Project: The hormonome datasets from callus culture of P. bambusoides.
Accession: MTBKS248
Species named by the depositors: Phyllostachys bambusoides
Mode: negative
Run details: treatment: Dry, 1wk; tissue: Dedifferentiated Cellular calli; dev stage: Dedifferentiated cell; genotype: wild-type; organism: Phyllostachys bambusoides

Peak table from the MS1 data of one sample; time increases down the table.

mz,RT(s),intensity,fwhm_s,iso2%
174.049,623,1.2e3,5,-
174.122,623,6.2e3,7,-
179.072,626,4.1e4,9,-
173.995,627,8.5e2,4,-
178.957,628,6.7e2,3,-
178.999,629,4.1e3,119,-
179.046,630,1.8e3,13,-
174.049,633,1.0e3,3,-
179.108,633,1.4e3,7,-
179.095,634,4.0e3,5,-
174.028,634,9.7e2,5,-
179.088,635,7.4e5,7,-
174.085,638,4.7e4,8,-
178.958,642,6.5e2,3,-
174.056,643,4.1e3,13,-
179.108,649,1.5e3,7,-
178.958,651,6.0e2,4,-
178.943,651,8.2e2,4,-
179.075,652,1.2e3,5,-
174.049,653,1.4e3,22,-
174.020,653,1.3e3,7,-
174.110,660,2.5e3,6,-
179.071,661,4.6e5,8,-
174.122,662,1.6e4,6,-
179.061,664,2.1e3,8,-
174.020,669,1.2e3,14,-
174.077,669,8.5e3,8,-
173.995,670,1.2e3,8,-
179.071,673,4.1e5,8,-
174.122,673,2.1e4,11,-
179.080,675,1.7e3,2,-
174.049,676,1.3e3,19,-
174.020,676,1.4e3,16,-
173.926,681,1.3e3,5,-
179.064,681,1.2e3,3,-
179.005,681,1.2e3,2,-
179.035,683,8.6e5,8,-
173.926,685,9.0e2,6,-
179.044,685,3.7e3,3,-
179.108,685,1.2e3,6,-
179.024,686,1.6e3,2,-
173.995,689,1.2e3,11,-
179.056,689,4.2e3,3,-
179.046,689,2.1e3,2,-
263.035,692,4.7e3,22,-
269.140,693,1.9e5,8,-
262.935,693,2.0e3,19,-
263.112,694,9.4e3,8,-
263.042,695,1.3e3,2,-
263.069,695,1.2e3,3,-
263.093,699,5.9e4,7,-
269.249,700,2.4e3,2,-
269.115,700,9.6e2,3,-
263.041,704,1.4e3,6,-
263.069,708,2.3e3,12,-
269.059,708,2.7e3,9,-
269.249,708,1.6e3,5,-
263.140,709,1.8e3,6,-
269.067,709,2.2e3,4,-
263.150,710,6.8e3,10,-
263.077,711,9.3e3,11,-
269.045,713,2.2e3,6,-
263.069,713,1.0e3,2,-
262.934,716,8.5e2,2,-
263.069,717,1.8e3,3,-
263.069,719,1.3e3,3,-
263.092,722,3.9e4,14,-
269.249,723,1.8e3,5,-
269.167,723,6.9e3,6,-
269.067,726,2.2e3,16,-
263.069,728,2.2e3,9,-
263.129,729,1.3e4,7,-
263.112,730,7.0e3,8,-
263.122,731,1.2e3,2,-
269.103,731,2.4e5,10,-
263.042,736,1.3e3,2,-
269.067,736,2.5e3,17,-
263.069,737,1.9e3,9,-
269.176,738,1.6e4,7,-
269.123,738,3.3e3,8,-
263.150,740,3.7e5,5,-
269.059,741,2.7e3,6,-
269.094,743,8.7e3,4,-
269.159,745,7.6e3,5,-
269.123,745,1.6e3,4,-
262.935,745,1.8e3,3,-
269.046,746,4.6e3,8,-
263.104,747,6.6e5,6,-
269.249,748,1.4e3,3,-
268.980,748,1.5e3,4,-
263.140,749,1.8e3,5,-
269.151,749,3.8e3,5,-
269.059,752,2.0e3,5,-
262.976,752,2.7e3,19,-
269.114,753,1.0e3,3,-
263.093,756,1.4e6,5,-
269.067,757,2.3e3,13,-
269.025,757,8.5e2,3,-
269.082,761,2.5e3,6,-
269.150,762,6.2e3,5,-
269.059,762,2.8e3,8,-
269.249,764,1.1e3,3,-
262.976,764,1.9e3,13,-
269.046,766,3.2e3,4,-
263.150,768,1.6e4,5,-
262.934,768,1.6e3,12,-
269.069,771,2.7e3,6,-
269.006,771,1.5e3,6,-
263.129,772,5.2e4,5,-
269.082,773,1.0e3,2,-
269.176,774,2.5e4,8,-
269.060,776,2.2e3,6,-
269.046,778,1.1e4,5,-
269.103,779,4.9e4,7,-
269.068,781,1.8e3,4,-
262.935,782,2.2e3,6,-
263.035,783,1.6e3,3,-
269.166,784,1.0e6,5,-
263.177,784,1.5e3,6,-
263.068,785,2.1e3,2,-
269.175,787,2.0e4,9,-
263.129,787,2.4e5,6,-
269.046,789,8.1e3,6,-
269.025,789,2.1e3,8,-
263.025,790,4.9e3,4,-
263.035,790,2.7e3,8,-
262.976,790,1.4e3,4,-
262.935,791,1.3e3,6,-
269.140,792,1.6e5,9,-
269.124,794,2.0e3,5,-
269.088,795,1.4e4,102,-
268.999,797,6.2e4,6,-
269.035,799,2.3e3,6,-
263.035,800,2.4e3,3,-
269.176,802,1.8e4,7,-
269.067,802,2.4e3,8,-
269.159,805,2.1e3,8,-
263.069,805,2.0e3,12,-
269.249,806,1.4e3,3,-
263.041,807,1.5e3,4,-
269.115,807,1.4e3,3,-
269.212,808,6.5e3,179,-
263.140,809,1.1e3,5,-
268.999,811,2.5e4,7,-
263.077,814,7.5e3,8,-
269.081,814,4.2e3,10,-
269.167,817,2.1e3,4,-
269.159,817,1.8e3,12,-
269.249,818,1.1e3,2,-
263.035,818,2.5e3,9,-
269.115,820,1.6e3,6,-
269.006,821,1.0e3,4,-
269.067,821,1.9e3,4,-
262.988,822,1.1e4,7,-
269.123,823,1.3e3,4,-
263.069,823,2.1e3,3,-
269.094,824,2.0e3,2,-
263.056,824,1.9e3,6,-
269.168,824,1.3e3,3,-
263.149,826,4.1e3,7,-
263.068,827,1.5e3,8,-
263.056,830,3.1e3,3,-
263.042,830,1.4e3,6,-
263.140,830,1.9e3,9,-
269.082,831,1.9e4,6,-
262.976,831,1.1e3,2,-
269.176,832,2.1e4,11,-
269.059,837,2.9e3,6,-
269.123,838,1.5e3,5,-
262.935,839,2.2e3,14,-
262.976,841,1.3e3,3,-
269.067,841,2.3e3,11,-
269.124,841,1.2e3,4,-
263.056,843,2.0e3,4,-
263.150,844,6.2e3,12,-
268.999,845,1.1e4,7,-
263.069,846,9.7e2,5,-
262.976,847,1.1e3,3,-
268.980,851,1.8e3,4,-
269.176,856,2.0e5,8,-
263.177,857,1.6e3,6,-
269.151,858,9.8e2,2,-
263.056,859,2.3e3,4,-
263.104,860,9.5e3,8,-
263.035,863,1.8e3,9,-
263.006,865,2.4e4,6,-
268.999,866,2.4e3,8,-
269.082,869,1.8e3,9,-
269.159,870,2.0e3,3,-
209.100,872,1.2e3,2,-
214.153,873,1.1e3,3,-
209.057,873,1.6e3,8,-
214.117,876,1.0e5,6,-
209.077,878,1.4e3,6,-
209.095,879,5.8e3,132,-
214.063,880,1.6e3,2,-
214.145,881,6.5e5,7,-
209.021,883,9.6e2,4,-
214.063,883,1.7e3,2,-
209.013,884,1.3e3,3,-
214.036,884,8.9e2,3,-
214.072,885,9.8e2,4,-
209.067,886,1.1e4,149,-
209.057,889,1.3e3,10,-
209.102,893,2.4e4,8,-
214.109,895,1.7e4,9,-
209.057,897,1.0e3,5,-
214.003,897,1.8e3,27,-
214.117,898,3.7e3,4,-
214.072,899,1.5e3,5,-
214.063,899,1.4e3,4,-
209.013,899,1.5e3,17,-
214.088,901,9.4e2,2,-
214.003,902,1.9e3,13,-
214.072,902,1.3e3,8,-
209.082,905,3.0e4,10,-
214.117,909,6.9e4,6,-
209.101,910,7.3e2,2,-
214.149,911,7.7e5,7,-
214.187,913,1.2e3,3,-
209.057,914,1.9e3,6,-
214.080,917,8.8e2,3,-
213.952,917,9.2e2,4,-
209.155,919,1.5e3,3,-
209.057,920,1.6e3,6,-
214.063,922,1.4e3,10,-
214.072,924,1.4e3,9,-
209.013,925,1.9e3,8,-
214.091,926,3.1e3,7,-
209.155,928,1.5e3,8,-
214.003,929,2.0e3,24,-
208.985,934,1.9e3,25,-
209.057,934,1.8e3,2,-
214.036,935,1.1e3,2,-
209.058,936,1.0e3,2,-
214.080,937,1.3e3,4,-
214.072,939,9.4e2,4,-
214.051,940,6.8e2,2,-
209.057,943,1.5e3,4,-
214.072,943,1.1e3,2,-
209.101,944,7.4e2,3,-
213.952,946,1.1e3,3,-
214.003,947,1.8e3,12,-
214.081,948,8.7e2,4,-
209.013,951,1.8e3,7,-
214.081,952,1.5e3,3,-
214.063,953,1.5e3,22,-
214.072,955,1.1e3,3,-
209.102,955,3.7e4,8,-
214.080,957,8.7e2,3,-
209.119,958,1.4e4,40,-
208.985,959,1.6e3,31,-
214.063,961,1.4e3,11,-
213.952,964,1.5e3,2,-
209.072,965,3.3e3,8,-
214.036,966,1.0e3,5,-
209.101,967,7.0e4,8,-
209.082,968,3.4e5,7,-
214.036,970,8.5e2,3,-
214.072,972,1.0e3,6,-
214.153,974,1.7e3,18,-
209.056,975,1.5e3,6,-
213.952,975,8.8e2,2,-
214.109,978,1.9e3,5,-
209.013,978,1.4e3,2,-
214.063,981,1.6e3,5,-
209.155,982,1.2e3,2,-
214.081,983,1.2e3,5,-
209.014,984,1.3e3,5,-
214.145,988,5.0e4,9,-
209.013,990,1.6e3,2,-
214.003,992,1.9e3,25,-
214.153,993,1.4e3,8,-
209.021,994,1.0e3,9,-
214.072,994,1.4e3,12,-
209.155,995,7.5e2,3,-
209.005,997,6.6e3,149,-
209.057,1001,1.9e3,18,-
209.020,1001,9.4e2,3,-
214.081,1002,9.4e2,9,-
209.046,1002,5.5e3,149,-
214.153,1003,2.4e3,10,-
208.985,1003,1.9e3,28,-
214.063,1004,8.7e2,4,-
208.936,1004,1.5e3,4,-
209.155,1005,1.0e3,6,-
214.072,1007,1.1e3,4,-
209.013,1008,1.5e3,13,-
209.155,1009,1.3e3,4,-
214.036,1011,9.0e2,3,-
209.009,1012,3.2e3,137,-
214.003,1013,1.7e3,11,-
214.063,1013,1.4e3,4,-
214.072,1015,1.2e3,5,-
209.155,1019,1.4e3,7,-
333.135,1021,1.2e4,5,-
333.229,1022,2.3e3,5,-
331.119,1022,2.0e4,6,-
331.192,1022,2.8e3,6,-
333.111,1024,1.9e3,4,-
333.182,1024,1.6e3,2,-
331.140,1025,8.1e3,28,-
331.104,1027,5.4e3,29,-
333.208,1027,2.6e3,6,-
331.188,1028,1.2e3,4,-
330.984,1029,2.1e3,3,-
333.182,1030,1.6e3,8,-
333.099,1030,1.1e3,2,-
330.984,1031,1.9e3,4,-
333.120,1034,3.3e3,14,-
331.119,1035,4.7e4,7,-
333.156,1037,5.5e3,52,-
333.255,1037,1.7e3,5,-
331.249,1037,5.5e4,7,-
333.147,1039,2.1e3,9,-
333.229,1040,2.1e3,16,-
333.111,1042,1.7e3,4,-
331.131,1043,1.8e3,9,-
331.256,1044,6.1e3,2,-
333.219,1045,1.2e3,2,-
331.223,1045,8.1e3,5,-
333.031,1046,6.6e3,9,-
333.147,1047,2.0e3,4,-
333.120,1048,3.3e3,11,-
331.214,1048,4.3e4,10,-
331.256,1049,1.5e4,8,-
333.245,1050,2.3e4,9,-
331.240,1051,2.9e6,9,-
331.204,1054,2.2e3,5,-
333.229,1054,2.4e3,6,-
333.192,1055,1.9e4,9,-
331.193,1055,4.6e3,7,-
333.147,1058,1.7e3,10,-
333.120,1059,3.3e3,3,-
333.099,1059,2.2e3,9,-
331.104,1059,5.8e3,59,-
333.208,1060,1.7e3,3,-
333.245,1060,1.2e4,7,-
331.223,1061,7.8e3,6,-
331.260,1061,1.1e4,7,-
331.219,1061,9.5e3,6,-
331.256,1062,8.2e3,6,-
333.183,1063,1.4e3,2,-
331.167,1063,3.5e3,4,-
331.204,1066,1.9e3,5,-
333.182,1069,1.6e3,6,-
333.031,1071,2.0e3,4,-
333.120,1071,3.1e3,17,-
333.219,1074,1.5e3,4,-
331.177,1075,6.4e4,11,-
331.070,1076,2.6e3,6,-
331.204,1078,1.9e3,10,-
330.984,1079,2.2e3,10,-
331.131,1079,1.7e3,5,-
333.168,1080,2.0e6,8,-
331.192,1081,1.5e3,5,-
333.229,1084,1.8e3,2,-
331.192,1084,2.0e3,5,-
331.000,1086,1.3e4,89,-
331.250,1091,8.3e4,8,-
333.120,1093,3.9e3,17,-
333.075,1093,3.1e3,9,-
333.256,1093,2.3e3,6,-
333.183,1094,1.7e3,5,-
333.050,1095,2.1e3,4,-
333.146,1097,1.5e3,3,-
331.118,1097,5.3e3,11,-
331.131,1097,1.5e3,2,-
333.208,1097,1.7e3,3,-
333.157,1099,4.7e3,22,-
330.984,1100,2.8e3,4,-
331.156,1102,1.2e4,21,-
333.229,1103,3.9e3,14,-
330.984,1105,2.3e3,3,-
331.204,1105,1.9e3,12,-
331.192,1106,1.6e3,3,-
331.132,1107,1.4e3,4,-
331.167,1109,1.9e3,6,-
322.071,1114,2.4e3,5,-
322.130,1118,2.0e3,5,-
328.177,1119,6.5e3,11,-
322.166,1121,2.5e3,8,-
322.130,1126,1.2e3,2,-
328.118,1128,1.7e3,4,-
328.139,1129,8.5e3,9,-
328.128,1129,1.4e3,3,-
328.222,1131,5.0e5,15,-
322.166,1137,2.5e3,18,-
328.177,1140,1.6e3,5,-
322.203,1141,7.7e3,10,-
322.130,1145,2.1e3,9,-
328.177,1145,1.7e3,2,-
328.149,1146,3.8e3,9,-
328.249,1147,2.3e3,8,-
328.177,1148,1.9e3,5,-
328.149,1150,3.0e3,4,-
322.094,1151,2.3e3,11,-
322.166,1155,2.8e3,28,-
328.139,1155,4.9e3,10,-
322.094,1161,1.6e3,3,-
